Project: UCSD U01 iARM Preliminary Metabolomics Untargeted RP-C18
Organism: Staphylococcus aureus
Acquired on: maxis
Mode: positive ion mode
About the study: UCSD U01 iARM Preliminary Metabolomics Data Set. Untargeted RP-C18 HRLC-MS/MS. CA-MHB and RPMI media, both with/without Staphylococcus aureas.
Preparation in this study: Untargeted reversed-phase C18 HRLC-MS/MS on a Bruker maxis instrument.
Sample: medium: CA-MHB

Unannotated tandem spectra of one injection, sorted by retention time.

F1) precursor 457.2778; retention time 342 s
110.072 100
194.118 17
229.154 35
230.160 20
318.187 21
334.186 43
362.182 76
362.239 22
447.267 18
448.266 22

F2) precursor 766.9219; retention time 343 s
169.134 67
227.103 51
310.138 48
344.181 74
381.212 63
409.207 100
410.209 35
455.263 37
508.274 83
583.322 73

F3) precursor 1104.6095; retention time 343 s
200.139 24
227.102 28
344.181 100
345.182 15
583.323 17
926.495 27
927.498 15
990.544 50
991.047 40
991.546 25

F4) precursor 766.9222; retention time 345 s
169.134 53
199.107 36
227.102 67
310.137 44
344.180 100
381.213 37
409.206 96
455.264 33
508.275 71
583.324 47

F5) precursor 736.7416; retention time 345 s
155.120 28
183.111 33
197.128 36
200.139 100
227.102 29
229.119 35
229.153 35
244.129 27
308.200 26
344.180 45

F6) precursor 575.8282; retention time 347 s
120.079 41
197.164 100
199.108 62
217.133 38
225.159 40
227.102 72
245.127 40
342.180 71
344.181 58
455.263 48

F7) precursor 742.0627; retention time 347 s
86.097 34
183.112 22
183.149 34
184.152 17
200.140 100
201.143 18
211.143 20
215.140 21
228.132 17
308.196 17

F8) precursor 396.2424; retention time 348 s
185.107 49
195.091 14
212.118 100
213.121 21
223.090 14
229.155 30
280.175 18
325.200 38
326.204 14
353.194 26

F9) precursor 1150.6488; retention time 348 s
225.159 24
455.263 52
472.237 27
583.322 73
584.330 54
807.472 36
926.493 100
927.502 32
928.500 32
1150.651 45

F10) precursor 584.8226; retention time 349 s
140.146 33
155.083 24
171.044 40
199.074 71
213.090 31
230.113 100
245.127 43
303.207 51
331.200 58
337.220 24

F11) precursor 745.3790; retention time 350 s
155.078 15
215.137 11
227.101 15
229.154 100
230.161 16
314.172 17
324.154 19
368.179 32
386.189 15
499.227 13

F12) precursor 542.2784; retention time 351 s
136.076 100
155.083 74
183.149 76
213.086 96
217.133 54
245.128 45
284.159 42
312.154 37
337.222 50
447.220 35

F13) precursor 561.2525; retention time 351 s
140.144 48
204.138 100
229.155 62
303.205 97
304.207 41
394.191 47
441.213 60
525.260 50
525.761 43
561.251 62

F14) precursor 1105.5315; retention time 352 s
344.179 8
456.263 6
719.408 5
1083.571 7
1084.557 12
1085.560 6
1086.551 5
1090.586 5
1103.622 5
1105.532 100

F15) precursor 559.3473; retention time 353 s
140.143 61
204.138 52
205.142 22
229.153 82
230.159 20
303.206 100
304.207 39
394.200 17
525.253 26
525.754 18

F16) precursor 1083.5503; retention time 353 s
284.163 17
338.224 20
342.185 21
497.295 19
505.258 22
581.333 16
610.342 22
761.401 23
1055.551 19
1083.553 100

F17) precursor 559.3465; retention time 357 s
140.145 41
199.077 25
204.139 89
229.154 88
230.160 29
303.204 100
304.207 42
331.199 26
441.218 21
441.711 21

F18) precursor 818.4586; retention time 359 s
199.107 31
227.102 100
229.118 30
245.126 39
310.212 32
344.180 88
455.263 44
583.326 37
584.313 37
710.423 44

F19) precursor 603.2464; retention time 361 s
143.046 11
146.101 9
160.042 13
171.044 15
181.064 14
199.076 100
200.079 23
256.095 48
257.100 14
409.008 9

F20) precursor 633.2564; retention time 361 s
139.094 12
171.044 16
181.064 10
199.075 100
215.138 15
225.156 12
231.098 11
256.099 29
257.112 16
579.305 11

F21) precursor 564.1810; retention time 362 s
171.047 56
171.080 12
172.045 15
199.075 100
200.080 25
256.097 50
257.105 12
283.106 18
300.068 14
342.187 11

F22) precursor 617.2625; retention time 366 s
125.993 10
171.044 28
181.065 9
199.076 100
200.079 12
200.101 9
245.947 8
256.097 32
477.989 13
540.003 21

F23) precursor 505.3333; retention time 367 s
151.121 3
166.865 3
171.041 6
176.917 3
199.071 4
227.112 3
255.112 3
259.138 3
405.177 3
505.334 100

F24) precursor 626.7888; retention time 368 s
171.044 48
183.148 46
199.075 100
211.142 31
230.113 50
256.096 78
273.133 28
301.128 30
337.222 41
624.032 43

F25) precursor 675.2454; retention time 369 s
143.049 5
171.043 22
172.049 8
181.066 13
199.076 100
200.079 12
255.114 5
283.104 8

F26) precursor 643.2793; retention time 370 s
171.046 11
199.074 65
229.153 100
230.155 19
256.097 97
257.098 23
283.104 10
300.069 13
415.127 12
602.023 10

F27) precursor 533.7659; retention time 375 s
147.077 14
160.042 16
171.043 61
181.066 10
199.074 100
200.078 29
217.063 12
229.156 8
244.129 57
256.096 39

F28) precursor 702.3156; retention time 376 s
160.044 6
171.045 14
199.076 100
200.076 7
256.095 43
257.096 9
278.077 6
288.190 8
410.025 5
437.109 5

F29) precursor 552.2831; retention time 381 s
167.089 19
171.045 52
181.064 18
199.076 100
200.077 16
229.153 46
251.147 18
394.157 9
461.292 8
467.202 10

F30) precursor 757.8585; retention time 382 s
181.063 20
183.148 19
199.075 100
230.113 39
252.133 18
256.096 29
344.179 17
360.185 17
365.217 31
644.014 17

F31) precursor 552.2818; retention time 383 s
110.072 27
167.096 12
171.044 51
195.089 16
199.075 100
200.080 19
223.153 16
229.154 47
251.150 30
256.096 12

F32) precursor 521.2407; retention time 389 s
155.081 59
160.042 42
171.044 100
199.077 59
200.080 48
229.154 100
256.096 90
286.176 71
300.068 38
383.226 60

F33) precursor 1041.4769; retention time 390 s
199.073 14
217.133 20
229.153 36
256.095 54
353.146 14
383.227 100
384.234 15
399.203 18
627.348 49
628.357 21

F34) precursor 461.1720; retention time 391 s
171.043 77
171.081 17
181.064 13
199.075 100
200.079 11
209.108 11
405.172 9
406.172 11
448.222 14
449.231 7

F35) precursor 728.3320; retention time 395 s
155.119 7
171.044 10
199.075 54
200.077 13
256.095 100
257.100 33
283.109 8
415.130 26
644.009 18
645.012 9

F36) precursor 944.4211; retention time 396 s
199.075 68
229.154 100
230.158 19
256.096 41
274.153 22
473.276 20
529.244 16
530.294 44
531.298 19
557.239 25

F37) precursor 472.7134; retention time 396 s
155.081 12
171.044 100
181.065 20
199.076 88
200.078 14
212.101 16
217.133 23
229.153 55
230.157 15
256.093 14

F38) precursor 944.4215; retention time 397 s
199.076 62
229.155 100
230.158 13
256.096 30
274.153 12
410.169 13
473.275 18
529.242 14
530.296 29
531.297 12

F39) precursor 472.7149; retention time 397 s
160.043 10
171.044 84
172.049 11
199.076 100
200.079 21
212.102 10
217.065 11
217.133 21
229.154 42
256.095 11

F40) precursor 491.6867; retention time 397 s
114.040 15
116.054 16
160.042 34
171.044 90
181.063 14
199.075 100
200.079 20
270.083 15
284.098 14
356.136 17

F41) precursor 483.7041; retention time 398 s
114.038 12
171.045 77
172.047 19
181.068 15
199.075 100
200.079 27
256.094 14
439.198 19
465.174 30
466.180 16

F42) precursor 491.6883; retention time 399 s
143.051 16
160.040 29
171.045 63
172.047 11
181.066 15
199.074 100
240.918 11
257.097 10
303.125 11
356.082 14

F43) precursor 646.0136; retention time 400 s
80.954 12
103.053 12
157.101 12
170.966 12
171.043 14
176.058 12
199.076 34
262.947 13
318.935 16
644.011 100

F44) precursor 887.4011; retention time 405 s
199.076 34
217.133 45
229.155 100
230.156 13
245.125 12
256.096 77
257.099 14
415.129 15
473.273 42
474.276 11

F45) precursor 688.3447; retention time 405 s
116.071 16
183.148 72
211.145 67
212.147 12
230.155 14
268.075 33
326.208 26
335.148 100
336.153 29
363.143 50

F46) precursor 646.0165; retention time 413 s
140.914 12
199.128 12
223.112 12
229.154 12
272.018 11
326.171 12
357.146 15
527.855 13
644.010 100
646.018 13

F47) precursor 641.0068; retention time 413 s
100.947 59
158.970 81
183.153 57
199.070 100
281.219 56
342.807 54
376.073 76
487.239 70
495.740 54
542.002 55

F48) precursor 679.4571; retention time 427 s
90.982 4
158.912 3
193.098 4
328.189 4
331.858 4
379.969 4
381.195 3
390.688 4
536.979 3
679.457 100

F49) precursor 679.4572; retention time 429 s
133.095 6
219.027 5
233.094 6
362.130 5
366.855 5
429.217 5
641.074 6
652.982 6
660.532 5
679.460 100

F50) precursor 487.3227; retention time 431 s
137.087 14
236.243 12
272.949 13
278.943 11
300.975 14
342.181 12
416.751 12
423.159 11
444.816 12
487.321 100

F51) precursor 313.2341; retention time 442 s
105.034 17
108.148 12
127.075 10
144.070 11
149.061 30
212.872 10
221.192 9
254.150 11
266.914 9
313.233 100

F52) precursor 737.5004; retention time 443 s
154.935 5
188.049 5
301.003 6
376.239 5
395.212 5
443.042 5
457.993 6
477.303 5
523.098 5
737.500 100

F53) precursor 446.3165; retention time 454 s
152.972 22
171.049 33
171.085 25
177.052 23
197.057 25
264.733 25
276.895 21
423.171 21
443.275 21
446.315 100

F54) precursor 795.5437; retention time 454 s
233.167 5
241.052 5
336.247 5
382.698 5
443.752 5
451.833 5
690.251 5
733.284 5
749.038 5
795.543 100

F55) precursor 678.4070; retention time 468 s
164.912 18
196.862 21
217.043 17
272.162 21
430.272 16
562.142 17
583.052 17
602.777 20
631.399 22
678.414 100

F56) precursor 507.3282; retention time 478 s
86.095 8
107.088 6
139.068 6
139.110 6
155.069 7
263.244 8
338.222 6
348.150 6
505.328 10
507.328 100

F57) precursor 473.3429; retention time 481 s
153.009 11
164.927 10
171.020 11
174.144 9
244.873 10
301.966 9
370.190 9
413.196 12
428.241 11
473.345 100

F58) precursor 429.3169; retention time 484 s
127.089 4
140.066 4
226.949 5
227.160 4
250.177 5
295.179 4
311.295 7
330.075 4
337.940 5
429.316 100

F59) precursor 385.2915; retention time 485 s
121.099 11
122.072 10
140.992 12
184.079 10
243.130 10
255.125 9
341.196 10
345.854 11
359.166 9
385.292 100

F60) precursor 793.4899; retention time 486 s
89.061 6
240.173 7
309.191 5
360.905 8
503.083 6
626.312 6
677.406 6
747.483 7
791.581 9
793.491 100

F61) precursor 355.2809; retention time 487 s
85.102 11
99.065 12
107.088 12
113.039 12
117.071 9
124.091 12
131.093 10
230.136 10
338.353 12
355.282 100

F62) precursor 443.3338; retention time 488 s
122.121 3
197.052 3
283.263 3
301.145 3
317.212 3
330.122 3
355.297 3
385.178 5
399.232 3
443.333 100

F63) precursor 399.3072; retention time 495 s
117.959 12
140.954 6
164.929 7
176.008 7
176.988 6
191.076 7
199.072 7
273.170 6
292.949 7
399.307 100

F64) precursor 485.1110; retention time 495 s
89.060 65
128.079 71
175.129 61
177.168 61
191.998 63
210.066 60
226.136 70
229.144 65
390.087 63
485.118 100

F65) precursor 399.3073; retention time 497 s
98.962 16
110.068 13
133.971 11
137.068 13
148.967 12
149.982 14
193.015 11
238.264 14
331.948 11
399.307 100

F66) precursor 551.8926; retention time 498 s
117.092 96
175.133 86
183.112 90
255.150 86
256.817 92
327.204 90
352.201 100
352.981 85
381.975 85
509.381 88

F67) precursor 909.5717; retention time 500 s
200.854 5
246.146 4
306.209 6
338.906 5
400.728 4
434.695 5
521.267 6
677.230 5
777.009 5
909.575 100

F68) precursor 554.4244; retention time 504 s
84.078 53
109.101 56
133.083 73
160.994 54
177.117 53
205.111 51
238.856 52
401.787 61
419.180 100
439.387 50

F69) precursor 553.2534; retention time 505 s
117.054 10
133.085 12
223.029 7
251.203 8
327.199 11
419.178 13
550.630 12
550.707 8
551.628 12
553.253 100

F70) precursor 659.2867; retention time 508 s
138.911 5
267.064 4
302.827 4
332.916 4
391.162 6
526.181 5
551.410 4
582.240 4
583.250 4
659.287 100

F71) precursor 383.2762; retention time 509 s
129.166 10
181.952 9
184.892 8
215.144 8
231.138 8
244.220 9
269.043 9
323.131 11
325.199 10
383.277 100

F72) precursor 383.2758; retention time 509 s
59.985 8
111.049 8
111.082 12
177.126 8
182.113 9
287.969 8
381.234 11
381.261 16
381.315 8
383.277 100

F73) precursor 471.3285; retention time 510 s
90.065 10
164.920 9
200.958 9
221.092 8
223.035 7
294.783 8
360.222 9
374.248 8
469.373 8
471.330 100

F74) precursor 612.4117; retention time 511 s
117.093 6
118.104 6
139.080 4
175.131 6
233.173 11
281.298 5
282.277 4
574.620 4
609.333 5
612.411 100

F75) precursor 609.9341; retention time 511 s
97.067 50
117.092 100
144.080 54
232.127 55
233.015 48
270.175 51
282.285 63
299.306 79
487.321 54
565.557 48

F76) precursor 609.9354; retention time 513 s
86.064 83
117.090 100
123.047 77
233.181 75
282.275 82
313.190 93
331.205 89
389.240 81
584.229 76
607.569 77

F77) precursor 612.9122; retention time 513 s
108.086 8
117.095 10
175.133 8
258.118 7
282.280 14
310.310 8
344.801 7
610.348 11
611.396 12
612.914 100

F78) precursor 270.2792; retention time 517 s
98.106 8
124.086 10
129.883 7
139.115 8
148.091 7
183.067 7
226.250 10
239.161 8
255.093 7
270.278 100

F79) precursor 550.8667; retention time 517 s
87.044 100
89.062 44
124.088 46
203.126 75
223.068 63
299.064 67
416.241 44
418.261 56
530.344 56
531.350 51

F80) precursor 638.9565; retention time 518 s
102.067 32
117.092 100
138.873 30
175.134 56
233.172 39
291.212 34
313.196 36
389.250 38
393.129 28
426.327 30

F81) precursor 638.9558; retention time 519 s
89.062 44
115.077 60
175.133 100
242.846 39
255.156 71
313.200 48
353.188 52
371.242 46
487.326 54
603.408 46

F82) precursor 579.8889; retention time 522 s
87.046 81
112.115 18
200.125 21
225.145 19
304.737 20
343.228 19
381.299 67
417.248 22
559.360 100
559.860 35

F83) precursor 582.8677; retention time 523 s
87.045 34
139.075 23
341.193 13
475.281 26
531.346 12
558.023 23
559.367 41
559.862 35
560.370 27
582.871 100

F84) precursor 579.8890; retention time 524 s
87.047 82
117.091 81
120.089 41
145.086 46
184.891 75
341.193 41
446.724 41
520.267 42
559.364 74
559.855 100

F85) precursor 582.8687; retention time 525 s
87.046 46
136.040 19
256.251 24
300.312 23
341.202 21
350.157 20
359.196 20
538.834 22
559.369 49
582.868 100

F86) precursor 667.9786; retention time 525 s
117.092 100
175.133 60
233.175 27
291.217 22
313.199 23
349.258 20
389.248 20
505.340 27
622.029 73
623.024 28

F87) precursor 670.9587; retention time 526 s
117.092 5
175.130 6
233.177 6
255.159 4
373.251 5
505.329 4
621.415 3
662.453 4
669.441 7
670.959 100

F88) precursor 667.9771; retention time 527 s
115.075 28
117.091 100
175.135 38
184.893 26
233.178 48
244.165 43
255.151 27
291.214 27
622.032 85
623.031 32

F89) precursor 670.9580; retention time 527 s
117.089 9
175.132 9
184.887 8
279.698 7
326.977 6
447.302 8
622.037 6
669.332 7
669.443 35
670.956 100

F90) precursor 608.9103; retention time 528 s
87.048 100
117.092 18
203.131 30
282.277 20
301.156 22
311.314 20
415.236 22
533.332 25
588.386 51
588.885 37

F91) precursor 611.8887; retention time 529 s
87.045 17
184.884 7
310.308 7
355.078 7
359.199 7
559.867 6
588.391 16
588.890 12
609.337 10
611.890 100

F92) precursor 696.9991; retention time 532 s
117.092 100
175.132 40
186.124 24
233.174 68
331.212 30
389.243 30
429.288 23
563.371 29
679.472 28
693.467 35

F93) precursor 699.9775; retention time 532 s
89.880 3
117.091 8
118.097 5
157.124 8
233.172 7
291.219 3
313.196 3
447.294 5
698.458 9
699.977 100

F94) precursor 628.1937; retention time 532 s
117.094 23
223.063 50
224.064 26
285.011 32
299.060 84
355.070 100
356.069 38
357.066 26
359.030 35
360.029 37

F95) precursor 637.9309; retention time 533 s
87.046 100
117.090 27
203.127 57
233.174 20
261.171 34
291.221 18
341.189 26
417.247 25
617.403 48
617.904 36

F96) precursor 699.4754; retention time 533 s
87.043 4
115.073 6
117.092 14
118.104 4
233.175 6
255.162 3
311.296 3
390.248 4
621.412 4
699.475 100

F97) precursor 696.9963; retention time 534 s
115.076 45
117.091 100
157.103 33
157.127 23
175.133 39
313.198 30
389.247 23
447.294 29
505.324 29
621.422 27

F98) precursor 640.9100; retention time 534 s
87.045 19
145.086 9
200.125 8
203.128 12
341.197 9
417.242 9
591.366 9
617.409 15
617.903 9
640.909 100

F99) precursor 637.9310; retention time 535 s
87.046 100
203.129 37
204.137 41
255.155 43
341.199 54
399.242 48
417.250 39
475.286 48
617.404 67
617.906 41

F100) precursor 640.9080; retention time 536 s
87.045 37
175.130 27
184.884 20
203.127 27
327.340 20
457.278 20
588.377 20
617.407 35
617.905 25
640.909 100

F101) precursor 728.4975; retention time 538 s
117.093 7
175.133 7
195.002 5
233.178 7
284.814 5
313.194 7
506.339 4
537.490 7
679.451 3
728.495 100

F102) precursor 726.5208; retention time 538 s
117.092 100
118.098 18
175.132 48
186.123 30
233.177 44
255.162 18
291.217 28
429.274 21
537.492 40
545.372 17

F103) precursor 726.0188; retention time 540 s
117.092 100
175.134 80
186.125 25
233.173 53
244.161 33
313.195 40
387.233 28
487.321 30
505.327 25
680.457 28

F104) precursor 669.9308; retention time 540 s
87.045 32
200.122 8
203.130 10
261.170 7
417.243 6
622.026 14
646.426 20
646.924 13
647.432 6
669.931 100

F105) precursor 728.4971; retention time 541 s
117.091 10
175.133 6
186.121 12
195.003 16
215.140 5
331.207 6
505.332 7
537.486 15
685.439 5
728.497 100

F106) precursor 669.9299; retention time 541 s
87.045 30
203.125 16
475.286 9
622.029 20
623.030 11
640.402 12
646.426 30
646.925 15
647.435 11
669.932 100

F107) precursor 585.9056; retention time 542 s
117.093 61
157.123 100
175.129 68
217.123 68
234.182 60
325.361 65
353.239 66
429.279 78
487.323 61
544.872 64

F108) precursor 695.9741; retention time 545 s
87.046 100
117.090 26
145.084 19
203.128 47
261.169 36
417.240 30
533.328 26
675.451 27
675.954 45
676.438 21

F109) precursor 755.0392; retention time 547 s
115.076 21
117.091 100
175.133 65
186.125 47
215.143 29
233.178 64
313.202 51
429.281 29
487.325 26
546.368 22

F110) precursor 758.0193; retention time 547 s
117.092 11
175.134 8
215.143 5
233.176 7
313.200 6
505.327 4
661.443 4
738.504 4
756.505 11
758.020 100

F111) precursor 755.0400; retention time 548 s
115.077 30
117.092 100
175.133 52
176.134 27
186.126 31
233.172 63
389.248 23
429.278 17
563.378 21
680.470 19

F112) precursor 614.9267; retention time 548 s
87.049 73
115.077 100
157.128 83
184.887 92
215.163 67
276.155 68
591.362 66
594.393 92
594.915 66
595.470 65

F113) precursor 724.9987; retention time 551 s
87.047 100
145.087 25
203.129 40
261.170 22
359.206 27
399.239 21
417.249 20
457.288 18
704.474 28
704.973 49

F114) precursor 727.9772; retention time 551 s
87.047 17
200.123 5
203.131 9
399.238 5
417.246 6
533.335 5
649.406 4
704.477 9
704.981 10
727.980 100

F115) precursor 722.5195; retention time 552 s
87.047 100
145.087 27
175.133 24
203.132 53
233.175 23
261.173 31
319.212 22
341.198 21
359.209 32
475.298 19

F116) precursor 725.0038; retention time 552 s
87.046 100
117.093 26
203.130 36
229.145 17
417.253 26
475.293 19
591.382 17
704.470 39
704.987 17
707.478 24

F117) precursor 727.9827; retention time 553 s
87.048 17
184.892 5
200.123 7
203.127 5
359.209 6
475.294 6
704.482 10
704.977 11
705.476 6
727.983 100

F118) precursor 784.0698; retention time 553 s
117.094 100
118.097 59
157.121 35
175.135 79
176.144 32
186.128 51
233.177 74
255.157 33
291.222 72
313.202 57
